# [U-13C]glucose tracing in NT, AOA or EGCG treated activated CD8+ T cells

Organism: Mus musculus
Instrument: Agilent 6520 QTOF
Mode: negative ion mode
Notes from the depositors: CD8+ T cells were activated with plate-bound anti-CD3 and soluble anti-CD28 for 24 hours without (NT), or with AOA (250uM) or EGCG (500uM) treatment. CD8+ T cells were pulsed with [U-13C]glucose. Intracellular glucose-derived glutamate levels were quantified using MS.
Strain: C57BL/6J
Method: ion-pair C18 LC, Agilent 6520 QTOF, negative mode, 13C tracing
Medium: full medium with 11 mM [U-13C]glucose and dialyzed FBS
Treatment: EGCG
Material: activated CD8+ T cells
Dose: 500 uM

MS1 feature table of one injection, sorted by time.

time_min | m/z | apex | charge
6.14 | 1359.425 | 1.3e3 | -
6.14 | 1242.771 | 1.1e3 | -
6.14 | 793.365 | 3.7e3 | -
6.14 | 1540.733 | 2.1e3 | -
6.14 | 1314.097 | 1.4e3 | -
6.15 | 1235.286 | 2.5e3 | -
6.15 | 788.344 | 1.2e3 | -
6.15 | 1196.787 | 1.1e3 | -
6.15 | 1433.738 | 1.2e3 | -
6.16 | 1263.767 | 1.7e3 | -
6.16 | 1303.774 | 1.2e3 | 1
6.18 | 929.362 | 3.0e3 | -
6.18 | 1303.804 | 1.1e3 | -
6.18 | 1133.844 | 3.3e3 | -
6.18 | 1201.833 | 2.5e3 | -
6.18 | 1337.794 | 1.9e3 | -
6.19 | 1065.865 | 4.1e3 | -
6.19 | 1405.793 | 1.5e3 | -
6.19 | 958.339 | 1.4e3 | 1
6.19 | 856.358 | 1.3e3 | 2
6.19 | 997.879 | 4.6e3 | -
6.19 | 240.929 | 1.6e3 | -
6.19 | 827.879 | 1.1e3 | -
6.20 | 318.015 | 4.6e3 | -
6.20 | 250.027 | 2.9e3 | -
6.20 | 114.055 | 1.6e3 | -
6.20 | 851.873 | 1.5e3 | -
6.20 | 992.335 | 1.3e3 | -
6.20 | 998.915 | 1.4e3 | -
6.20 | 924.345 | 1.4e3 | -
6.20 | 1055.840 | 1.3e3 | -
6.21 | 783.883 | 1.6e3 | -
6.21 | 715.904 | 1.5e3 | -
6.21 | 890.350 | 1.5e3 | -
6.21 | 955.970 | 1.8e3 | -
6.21 | 919.861 | 1.5e3 | -
6.21 | 784.835 | 1.6e3 | -
6.22 | 1033.988 | 4.4e3 | 1
6.23 | 1026.816 | 1.3e3 | -
6.23 | 958.820 | 1.1e3 | -
6.23 | 1365.741 | 1.1e3 | 1
6.24 | 998.830 | 1.2e3 | -
6.24 | 759.371 | 2.8e3 | -
6.24 | 1473.234 | 1.5e3 | -
6.24 | 1223.452 | 1.4e3 | -
6.24 | 1297.756 | 1.2e3 | -
6.24 | 1314.099 | 1.2e3 | -
6.25 | 1234.780 | 4.5e3 | -
6.25 | 1404.747 | 4.0e3 | 1
6.25 | 1302.771 | 3.4e3 | 1
6.25 | 997.329 | 3.2e3 | -
6.25 | 1472.738 | 3.0e3 | 1
6.25 | 1201.288 | 2.6e3 | -
6.25 | 1303.270 | 2.4e3 | 1
6.25 | 1540.724 | 2.3e3 | 1
6.25 | 862.850 | 2.0e3 | -
6.25 | 1223.786 | 1.4e3 | -
6.25 | 690.880 | 1.4e3 | -
6.25 | 1291.441 | 1.3e3 | 1
6.25 | 1337.095 | 1.3e3 | -
6.25 | 1507.240 | 1.2e3 | -
6.25 | 1246.447 | 1.1e3 | -
6.25 | 1337.418 | 1.1e3 | -
6.25 | 827.356 | 3.9e3 | 1
6.25 | 590.903 | 3.0e3 | -
6.25 | 1133.303 | 2.8e3 | 2
6.25 | 1167.295 | 2.7e3 | 1
6.25 | 1370.755 | 2.6e3 | 1
6.25 | 1438.745 | 2.2e3 | 1
6.25 | 1178.125 | 1.4e3 | -
6.25 | 1439.240 | 1.3e3 | 1
6.25 | 1155.463 | 1.3e3 | -
6.25 | 1246.115 | 1.3e3 | 1
6.25 | 1201.113 | 1.3e3 | -
6.25 | 1269.106 | 1.3e3 | -
6.25 | 1541.215 | 1.3e3 | -
6.25 | 1405.246 | 1.7e3 | 2
6.25 | 1506.735 | 1.4e3 | -
6.25 | 1291.775 | 1.1e3 | -
6.26 | 929.341 | 4.0e3 | 1
6.26 | 454.928 | 2.4e3 | -
6.26 | 250.964 | 2.3e3 | -
6.26 | 1444.257 | 1.7e3 | 1
6.26 | 726.878 | 2.6e3 | -
6.26 | 1240.292 | 2.5e3 | 1
6.26 | 1410.256 | 1.8e3 | -
6.26 | 1376.271 | 1.7e3 | -
6.26 | 1036.825 | 1.6e3 | 2
6.26 | 1138.810 | 1.5e3 | -
6.26 | 1546.239 | 1.4e3 | 1
6.27 | 934.348 | 4.5e3 | 1
6.27 | 1002.336 | 4.1e3 | 1
6.27 | 866.359 | 4.0e3 | 1
6.27 | 1070.326 | 3.8e3 | 1
6.27 | 1206.301 | 3.0e3 | 1
6.27 | 1138.311 | 3.0e3 | 1
6.27 | 1308.280 | 2.6e3 | 1
6.27 | 1274.289 | 2.5e3 | -
6.27 | 1342.274 | 2.2e3 | -
6.27 | 1410.271 | 1.9e3 | -
